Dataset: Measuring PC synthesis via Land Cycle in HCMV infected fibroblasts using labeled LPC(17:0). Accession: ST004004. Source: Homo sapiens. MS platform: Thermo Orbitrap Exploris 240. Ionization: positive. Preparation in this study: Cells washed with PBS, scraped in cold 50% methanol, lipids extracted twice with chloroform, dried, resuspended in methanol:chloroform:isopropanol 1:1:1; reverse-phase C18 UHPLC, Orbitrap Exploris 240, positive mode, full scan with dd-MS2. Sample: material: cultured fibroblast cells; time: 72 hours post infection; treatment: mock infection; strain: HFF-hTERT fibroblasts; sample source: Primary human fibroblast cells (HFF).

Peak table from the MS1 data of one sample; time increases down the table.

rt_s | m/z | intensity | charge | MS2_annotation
449 | 733.622 | 4.9e6 | 1 | C41H85N2O6P [M+H]+
449 | 822.601 | 1.5e6 | - |
449 | 577.518 | 1.1e6 | - |
449 | 774.545 | 1.1e6 | 1 |
449 | 582.551 | 4.9e5 | - |
449 | 1483.148 | 8.3e5 | 1 |
449 | 769.594 | 6.6e5 | - |
449 | 1437.073 | 6.1e5 | - |
449 | 1532.153 | 4.7e5 | - |
450 | 663.454 | 8.9e6 | 1 |
450 | 764.574 | 2.9e6 | - |
450 | 712.528 | 1.9e6 | 1 | C40H75NO7P+
450 | 680.480 | 2.2e6 | 1 |
450 | 1525.194 | 1.9e6 | 1 |
450 | 706.574 | 1.1e6 | 1 |
450 | 1505.130 | 7.6e5 | 1 |
450 | 792.591 | 7.0e5 | 1 |
450 | 783.070 | 6.3e5 | - |
451 | 765.616 | 3.9e8 | 1 |
451 | 760.585 | 2.8e8 | 1 |
451 | 764.610 | 1.5e7 | - |
451 | 782.567 | 1.1e7 | 1 | C42H82NNaO8P+
451 | 811.603 | 6.4e6 | - |
451 | 744.590 | 3.1e6 | 1 |
451 | 688.527 | 2.2e6 | 1 | C38H74NO7P [M+H]+
451 | 827.632 | 1.9e6 | 1 |
451 | 1530.226 | 1.8e6 | 1 |
451 | 855.585 | 1.1e6 | 1 |
451 | 785.082 | 1.1e6 | 1 |
451 | 719.577 | 9.3e5 | - |
451 | 1520.160 | 7.2e5 | 1 |
451 | 1534.168 | 6.1e5 | - |
451 | 774.092 | 5.8e5 | - |
451 | 777.108 | 5.6e5 | - |
451 | 809.654 | 5.6e5 | - |
451 | 1511.172 | 5.5e5 | - |
452 | 750.542 | 3.9e6 | 1 |
452 | 768.591 | 1.2e6 | - |
452 | 745.621 | 1.1e6 | 1 |
452 | 772.525 | 9.4e5 | - |
452 | 788.100 | 8.0e5 | - |
452 | 803.571 | 7.5e5 | - |
452 | 710.510 | 6.9e5 | - |
452 | 734.510 | 6.6e5 | - |
452 | 566.570 | 6.1e5 | - |
452 | 798.542 | 4.8e5 | - |
452 | 1265.845 | 1.4e6 | 1 |
452 | 1287.829 | 8.9e5 | 1 |
453 | 850.555 | 1.0e6 | 1 |
453 | 1359.848 | 6.4e5 | - |
453 | 1531.148 | 4.5e5 | - |
453 | 810.600 | 9.2e6 | - |
453 | 799.604 | 4.5e6 | - |
453 | 565.566 | 1.6e6 | - |
453 | 1120.774 | 7.1e5 | 1 |
453 | 1142.753 | 6.9e5 | - |
453 | 1509.163 | 5.4e5 | - |
454 | 744.554 | 2.2e7 | 1 |
454 | 766.538 | 4.4e6 | 1 |
454 | 815.632 | 2.9e6 | 1 |
454 | 1510.167 | 8.4e5 | - |
455 | 706.538 | 9.9e5 | 1 |
455 | 792.554 | 1.1e6 | 1 | C45H79NO8P+
455 | 788.519 | 7.6e5 | - |
455 | 832.582 | 6.0e5 | - |
457 | 798.600 | 7.8e6 | - |
457 | 540.535 | 5.0e6 | 1 |
457 | 834.600 | 9.9e5 | - | PC 40:6, C48H84NO8P [M+H]+
457 | 641.655 | 7.6e5 | 1 |
457 | 786.600 | 1.0e8 | 1 |
457 | 791.632 | 1.7e7 | 1 |
457 | 808.583 | 6.0e6 | 1 |
457 | 762.546 | 2.4e6 | 1 |
457 | 794.606 | 2.1e6 | 1 |
457 | 790.534 | 1.6e6 | 1 |
457 | 730.575 | 1.1e6 | 1 | C41H81NO7P+
457 | 562.517 | 8.1e5 | 1 |
457 | 784.526 | 6.0e5 | 1 |
457 | 734.597 | 5.4e5 | - |
457 | 756.588 | 4.9e5 | - |
458 | 768.554 | 7.1e6 | 1 |
458 | 876.570 | 5.4e5 | - |
458 | 753.616 | 3.4e7 | 1 |
458 | 748.585 | 2.2e7 | 1 |
459 | 732.590 | 4.5e6 | 1 | C41H83NO7P+
459 | 714.543 | 1.3e6 | 1 | C40H77NO7P+
460 | 738.544 | 3.1e6 | 1 |
460 | 761.529 | 4.7e5 | - |
461 | 268.300 | 2.4e6 | 1 |
461 | 534.524 | 2.6e6 | 1 | C35H68NO2+
461 | 552.535 | 1.2e6 | 1 | Cer 35:1;O2, C35H69NO3 [M+H]+
461 | 574.517 | 6.6e5 | 1 |
462 | 756.554 | 3.4e6 | 1 |
463 | 732.554 | 1.8e7 | 1 |
463 | 737.585 | 8.7e6 | 1 |
463 | 754.536 | 3.6e6 | 1 |
463 | 747.637 | 1.4e6 | 1 |
463 | 1122.787 | 1.0e6 | 1 |
463 | 1144.769 | 8.9e5 | 1 |
463 | 778.535 | 7.8e5 | - |
463 | 591.535 | 6.9e5 | 1 |
463 | 803.632 | 1.7e7 | 1 |
463 | 764.640 | 8.0e6 | 1 |
463 | 825.618 | 2.5e6 | 1 |
463 | 782.606 | 7.7e5 | 1 |
463 | 776.518 | 7.7e5 | 1 |
463 | 798.656 | 7.1e5 | - |
463 | 1108.772 | 6.9e5 | 1 |
464 | 537.535 | 4.3e6 | 1 |
464 | 1130.754 | 4.5e5 | 1 |
465 | 779.632 | 2.0e8 | 1 |
465 | 774.601 | 9.1e7 | 1 |
465 | 778.626 | 8.9e6 | - |
465 | 702.543 | 6.6e6 | 1 | C39H76NO7P [M+H]+
465 | 796.583 | 4.9e6 | 1 |
465 | 726.544 | 3.8e6 | 1 |
465 | 720.590 | 3.3e6 | 1 |
465 | 824.616 | 3.0e6 | - | C47H87NO8P+
465 | 610.184 | 2.3e6 | 1 |
465 | 758.606 | 2.1e6 | 1 |
465 | 836.616 | 1.8e6 | 1 |
465 | 718.574 | 1.6e6 | 1 | C40H81NO7P+
465 | 764.558 | 1.5e6 | 1 | C44H79NO7P+
465 | 797.653 | 1.1e6 | - |
465 | 638.656 | 1.1e6 | 1 |
465 | 748.527 | 1.0e6 | 1 |
465 | 624.640 | 4.9e5 | - |
465 | 802.116 | 4.6e5 | - |
465 | 817.589 | 4.5e5 | - |
466 | 801.616 | 1.0e7 | 1 |
466 | 614.535 | 9.2e6 | 1 |
466 | 813.619 | 3.8e6 | - |
466 | 1134.787 | 2.8e6 | 1 |
466 | 829.647 | 1.3e6 | 1 |
466 | 759.636 | 9.4e5 | - |
466 | 392.288 | 8.2e5 | - |
466 | 886.591 | 5.3e5 | 1 |
466 | 1156.769 | 2.6e6 | 1 |
466 | 724.525 | 1.4e6 | 1 | C39H76NNaO7P+
466 | 864.569 | 6.1e5 | - |
467 | 698.629 | 7.1e6 | 1 |
467 | 684.613 | 1.5e6 | 1 |
467 | 453.394 | 1.4e6 | 1 | C28H53O4+
467 | 704.554 | 6.5e5 | 1 |
468 | 619.491 | 2.0e6 | 1 |
468 | 869.601 | 9.5e5 | 1 |
469 | 744.590 | 1.4e6 | - |
470 | 720.554 | 8.6e5 | 1 |
470 | 254.284 | 5.4e5 | - |
470 | 1194.818 | 5.0e5 | 1 |
471 | 800.616 | 1.2e7 | - |
471 | 812.616 | 6.7e6 | - | PC 38:3, C46H86NO8P [M+H]+
471 | 785.653 | 2.3e6 | - | SM 40:2;O2, C45H89N2O6P [M+H]+
471 | 770.605 | 1.2e6 | - |
471 | 554.551 | 5.1e6 | 1 |
471 | 728.559 | 1.6e6 | 1 |
471 | 776.561 | 8.7e5 | 1 | C45H79NO7P+
471 | 576.533 | 8.1e5 | 1 |
471 | 655.671 | 6.9e5 | 1 |
472 | 750.540 | 6.0e5 | 1 |
473 | 767.632 | 1.7e7 | 1 |
473 | 746.606 | 8.6e6 | - |
473 | 805.648 | 6.3e6 | - |
473 | 817.648 | 5.0e6 | 1 |
473 | 740.559 | 1.9e6 | 1 | C42H79NO7P+
473 | 786.654 | 1.1e6 | - |
473 | 822.598 | 7.4e5 | 1 |
473 | 762.543 | 5.8e5 | 1 |
473 | 823.668 | 5.7e5 | 1 |
473 | 586.504 | 2.4e7 | 1 |
473 | 670.598 | 1.8e7 | 1 |
473 | 656.582 | 3.5e6 | 1 |
473 | 628.551 | 2.1e6 | 1 |
473 | 613.515 | 5.6e5 | 1 |
474 | 591.459 | 6.0e6 | 1 |
474 | 774.541 | 7.7e5 | 1 |
474 | 607.434 | 6.2e5 | 1 |
474 | 1159.929 | 4.9e5 | 1 |
474 | 425.363 | 6.1e6 | 1 | C26H49O4+
474 | 397.331 | 5.8e6 | 1 | C24H45O4+
474 | 752.559 | 1.9e6 | 1 | C43H79NO7P+
474 | 771.609 | 5.5e5 | - |
475 | 762.601 | 9.2e6 | 1 | PC 34:0, C42H84NO8P [M+H]+
475 | 747.609 | 4.2e6 | 1 |
475 | 770.569 | 4.2e6 | 1 |
475 | 369.300 | 1.6e6 | 1 | C22H41O4+
475 | 792.551 | 1.2e6 | 1 |
475 | 1136.802 | 1.1e6 | 1 |
475 | 1158.784 | 1.1e6 | 1 |
475 | 742.574 | 6.8e5 | 1 |
476 | 746.570 | 9.6e6 | 1 |
476 | 806.651 | 3.1e6 | 1 |
476 | 768.552 | 2.7e6 | 1 |
476 | 790.533 | 7.2e5 | 1 |
476 | 566.551 | 5.6e5 | 1 |
476 | 548.540 | 1.3e6 | 1 | Cer 36:1;O2, C36H71NO3 [M+H-H2O]+
476 | 796.621 | 1.0e6 | 1 |
476 | 1122.787 | 5.6e5 | 1 |
477 | 838.632 | 1.5e6 | 1 |
478 | 766.576 | 9.2e5 | 1 | C44H81NO7P+
478 | 811.669 | 3.0e6 | 1 | SM 42:3;O2, C47H91N2O6P [M+H]+
478 | 761.652 | 5.4e5 | - |
478 | 596.525 | 5.1e5 | 1 |
479 | 772.621 | 1.7e6 | 1 | C44H87NO7P+
479 | 662.608 | 8.1e5 | 1 | C42H80NO4+
479 | 827.634 | 7.9e5 | - |
479 | 972.734 | 6.6e5 | 1 | Hex2Cer 42:2;O2, C54H101NO13 [M+H]+
479 | 994.716 | 6.0e5 | 1 |
479 | 1148.804 | 4.9e5 | 1 |
479 | 716.559 | 1.8e6 | 1 | C40H78NO7P [M+H]+
479 | 738.541 | 6.5e5 | 1 | C40H78NNaO7P+
481 | 788.616 | 2.9e7 | 1 | PC 36:1, C44H86NO8P [M+H]+
481 | 793.648 | 1.0e7 | 1 |
481 | 810.599 | 2.1e6 | 1 | C44H86NNaO8P+
481 | 826.632 | 1.0e6 | - | C47H88NO8P [M+H]+
481 | 878.586 | 4.6e5 | 1 |
482 | 794.569 | 4.5e5 | - |
483 | 787.669 | 1.6e6 | 1 |
483 | 784.584 | 1.4e6 | - |
483 | 734.606 | 1.1e6 | 1 | C41H84NO7P [M+H]+
483 | 773.654 | 4.7e5 | 1 |
484 | 806.567 | 4.5e5 | 1 |
485 | 799.669 | 6.0e6 | 1 |
485 | 584.525 | 5.5e5 | 1 |
486 | 754.575 | 3.1e6 | 1 | C43H81NO7P+
486 | 821.648 | 8.5e5 | 1 |
486 | 568.566 | 7.5e5 | 1 | Cer 36:0;O2, C36H73NO3 [M+H]+
486 | 668.619 | 4.9e5 | 1 |
486 | 776.558 | 1.2e6 | 1 |
486 | 589.480 | 5.4e5 | 1 |
488 | 814.632 | 5.2e6 | 1 | PC 38:2, C46H88NO8P [M+H]+
488 | 684.203 | 1.5e6 | 1 |
488 | 756.590 | 1.3e6 | 1 |
488 | 778.572 | 5.5e5 | 1 |
489 | 1158.784 | 9.8e5 | 1 |
489 | 760.621 | 9.2e5 | - | C43H86NO7P [M+H]+
490 | 819.663 | 1.5e6 | - |
490 | 1136.803 | 1.4e6 | 1 |
490 | 831.664 | 8.3e5 | - |
490 | 782.651 | 5.3e5 | 1 |
491 | 761.625 | 4.8e5 | 1 |
492 | 663.454 | 2.4e7 | 1 |
492 | 764.574 | 1.5e7 | 1 |
492 | 680.480 | 7.5e6 | 1 |
492 | 750.559 | 4.0e6 | 1 |
492 | 722.527 | 1.7e6 | 1 |
492 | 610.541 | 1.2e6 | 1 |
492 | 615.496 | 7.4e5 | - |
492 | 736.543 | 6.2e5 | 1 |
492 | 707.491 | 5.7e5 | 1 |
493 | 685.436 | 2.7e6 | 1 |
493 | 820.666 | 9.0e5 | 1 |
493 | 730.575 | 8.9e5 | 1 | C41H81NO7P+
493 | 798.681 | 5.2e5 | - |
494 | 565.567 | 4.4e6 | 1 | C36H73N2O2+
494 | 666.687 | 9.9e5 | 1 |
494 | 825.685 | 8.6e5 | 1 |
496 | 801.685 | 9.9e6 | 1 |
496 | 787.669 | 3.0e6 | 1 |
496 | 807.664 | 2.4e6 | 1 |
496 | 802.634 | 2.3e6 | 1 | C45H88NO8P [M+H]+
496 | 840.648 | 8.1e5 | 1 |
496 | 694.635 | 7.6e5 | - |
496 | 798.601 | 7.4e5 | - | C45H85NO8P+
496 | 798.637 | 4.7e5 | - |
496 | 823.666 | 1.4e6 | 1 |
497 | 832.664 | 1.0e6 | 1 |
497 | 810.682 | 8.7e5 | 1 | HexCer 42:2;O2, C48H91NO8 [M+H]+
500 | 813.685 | 1.8e7 | 1 | SM 42:2;O2, C47H93N2O6P [M+H]+
500 | 835.666 | 2.5e6 | 1 | C47H93N2NaO6P+
500 | 598.541 | 1.4e6 | 1 |
500 | 682.635 | 1.1e6 | 1 |
500 | 603.496 | 1.0e6 | 1 |
500 | 768.590 | 9.8e5 | 1 | C44H83NO7P+
500 | 748.621 | 7.7e5 | 1 | C42H87NO7P+
500 | 829.650 | 7.5e5 | 1 |
500 | 603.572 | 5.8e5 | 1 |
500 | 687.666 | 5.3e5 | 1 |
500 | 608.527 | 5.2e5 | 1 |
500 | 563.503 | 4.9e5 | 1 | C36H67O4+
501 | 828.648 | 1.1e6 | - |
502 | 974.750 | 5.4e5 | 1 | Hex2Cer 42:1;O2, C54H103NO13 [M+H]+
504 | 698.629 | 9.0e6 | 1 |
504 | 425.363 | 2.8e6 | 1 |
504 | 656.582 | 1.1e6 | 1 |
505 | 614.535 | 1.3e7 | 1 |
505 | 619.491 | 3.9e6 | 1 |
505 | 453.394 | 2.0e6 | 1 | C28H53O4+
506 | 684.614 | 1.8e6 | 1 |
506 | 624.556 | 9.7e5 | 1 | DG 35:2, C38H70O5 [M+NH4]+
506 | 834.680 | 7.2e5 | - |
506 | 812.698 | 6.5e5 | - |
506 | 629.512 | 6.4e5 | 1 |
506 | 708.650 | 6.0e5 | 1 |
507 | 642.567 | 5.4e6 | 1 |
507 | 726.661 | 4.3e6 | 1 |
507 | 789.685 | 1.3e6 | 1 | C45H93N2O6P [M+H]+
507 | 647.522 | 1.1e6 | 1 |
507 | 712.645 | 8.3e5 | 1 |
507 | 839.700 | 6.8e5 | 1 | SM 44:3;O2, C49H95N2O6P [M+H]+
507 | 820.664 | 5.6e5 | - |
507 | 481.425 | 4.8e5 | 1 |
507 | 798.682 | 4.5e5 | 1 |
508 | 586.540 | 5.9e5 | 1 |
509 | 670.635 | 8.1e5 | 1 |
509 | 591.496 | 7.4e5 | 1 |
510 | 815.700 | 9.1e6 | 1 |
510 | 551.503 | 9.7e5 | 1 |
510 | 816.651 | 9.2e5 | 1 | C46H90NO8P [M+H]+
510 | 821.679 | 8.2e5 | - |
510 | 837.682 | 1.4e6 | 1 | C47H95N2O6P [M+Na]+
512 | 662.608 | 1.4e6 | 1 | C42H80NO4+
512 | 758.222 | 1.2e6 | 1 |
514 | 827.700 | 2.6e6 | 1 |
514 | 612.556 | 2.2e6 | 1 |
514 | 617.512 | 1.8e6 | 1 |
514 | 617.588 | 1.6e6 | 1 |
514 | 696.650 | 1.5e6 | 1 |
514 | 622.543 | 1.1e6 | 1 |
514 | 701.682 | 9.6e5 | 1 |
514 | 582.550 | 5.2e5 | 1 |
515 | 577.519 | 8.4e5 | 1 | C37H69O4+
516 | 628.603 | 9.4e5 | 1 |
516 | 646.614 | 9.1e5 | 1 | C42H79NO3 [M+H]+
516 | 822.681 | 5.9e5 | 1 |
516 | 668.596 | 4.7e5 | 1 |
517 | 842.664 | 5.2e5 | 1 | PC 40:2, C48H92NO8P [M+H]+
520 | 834.680 | 7.4e5 | 1 |
520 | 812.698 | 7.4e5 | - | HexCer 42:1;O2, C48H93NO8 [M+H]+
521 | 638.572 | 8.2e5 | 1 | DG 36:2, C39H72O5 [M+NH4]+
521 | 643.528 | 5.2e5 | 1 |
522 | 803.700 | 1.5e6 | 1 |
522 | 593.598 | 1.2e6 | 1 | C38H77N2O2+
522 | 600.556 | 1.1e6 | 1 | DG 33:0, C36H70O5 [M+NH4]+
522 | 616.603 | 1.0e6 | 1 | C41H78NO2+
522 | 605.512 | 1.0e6 | 1 |
522 | 634.613 | 8.7e5 | 1 | Cer 41:2;O2, C41H79NO3 [M+H]+
522 | 684.650 | 8.3e5 | 1 |
522 | 565.519 | 6.3e5 | 1 |
522 | 722.666 | 5.0e5 | - |
525 | 829.716 | 2.5e6 | 1 |
528 | 631.603 | 7.9e5 | 1 |
528 | 636.559 | 5.8e5 | 1 |
528 | 715.697 | 5.4e5 | 1 |
529 | 626.572 | 1.1e6 | 1 | DG 35:1, C38H72O5 [M+NH4]+
529 | 841.716 | 9.8e5 | 1 |
529 | 631.527 | 8.2e5 | 1 |
529 | 710.666 | 6.8e5 | 1 |
532 | 636.629 | 1.7e6 | 1 |
532 | 604.603 | 1.0e6 | 1 | C40H78NO2+
532 | 622.613 | 8.1e5 | 1 | C40H79NO3 [M+H]+
532 | 644.595 | 4.8e5 | 1 |
534 | 642.567 | 8.7e6 | 1 |
534 | 726.661 | 6.1e6 | 1 | C44H88NO6+
534 | 647.522 | 2.3e6 | 1 |
534 | 453.394 | 1.1e6 | 1 | C28H53O4+
534 | 712.645 | 1.1e6 | 1 |
534 | 832.241 | 8.2e5 | 1 |
534 | 684.614 | 8.1e5 | 1 |
534 | 481.425 | 7.0e5 | 1 | C30H57O4+
535 | 670.613 | 2.2e6 | 1 |
536 | 648.629 | 4.8e6 | 1 | Cer 42:2;O2, C42H81NO3 [M+H]+
536 | 630.618 | 4.1e6 | 1 | C42H80NO2+
536 | 749.750 | 1.4e6 | 1 |
536 | 817.716 | 1.1e6 | 1 | SM 42:0;O2, C47H97N2O6P [M+H]+
537 | 614.572 | 2.5e6 | 1 |
537 | 698.666 | 2.8e6 | 1 |
538 | 579.535 | 4.8e6 | 1 |
538 | 619.527 | 3.3e6 | 1 |
542 | 624.629 | 5.1e5 | 1 | Cer 40:0;O2, C40H81NO3 [M+H]+
542 | 640.588 | 6.7e5 | 1 | DG 36:1, C39H74O5 [M+NH4]+
543 | 645.543 | 5.2e5 | 1 |
544 | 754.692 | 1.8e6 | 1 | C46H92NO6+
544 | 675.554 | 6.6e5 | 1 |
545 | 670.598 | 3.0e6 | 1 |
546 | 650.645 | 2.2e6 | 1 |
546 | 672.627 | 5.3e5 | 1 |
546 | 636.629 | 6.5e5 | 1 | Cer 41:1;O2, C41H81NO3 [M+H]+
546 | 618.618 | 6.2e5 | 1 | C41H80NO2+
549 | 662.645 | 5.4e5 | 1 |
555 | 906.260 | 5.0e5 | 1 |
556 | 638.645 | 7.3e5 | 1 |
559 | 664.660 | 7.7e5 | 1 |
560 | 650.645 | 3.1e6 | 1 | Cer 42:1;O2, C42H83NO3 [M+H]+
560 | 632.634 | 2.4e6 | 1 | C42H82NO2+
560 | 672.627 | 1.5e6 | 1 |
560 | 751.765 | 1.2e6 | 1 |
563 | 675.553 | 1.4e6 | 1 |
563 | 481.425 | 4.6e5 | 1 | C30H57O4+
564 | 670.598 | 6.1e6 | 1 |
564 | 754.692 | 4.2e6 | 1 | C46H92NO6+
564 | 740.676 | 8.2e5 | 1 |
564 | 712.645 | 6.3e5 | 1 |
566 | 647.558 | 8.2e6 | 1 |
566 | 642.603 | 7.1e6 | 1 |
566 | 341.305 | 1.4e6 | 1 |
566 | 607.566 | 1.1e7 | 1 | C39H75O4+
566 | 726.697 | 7.7e6 | 1 |
566 | 712.682 | 1.2e6 | 1 |
566 | 684.650 | 8.9e5 | 1 |
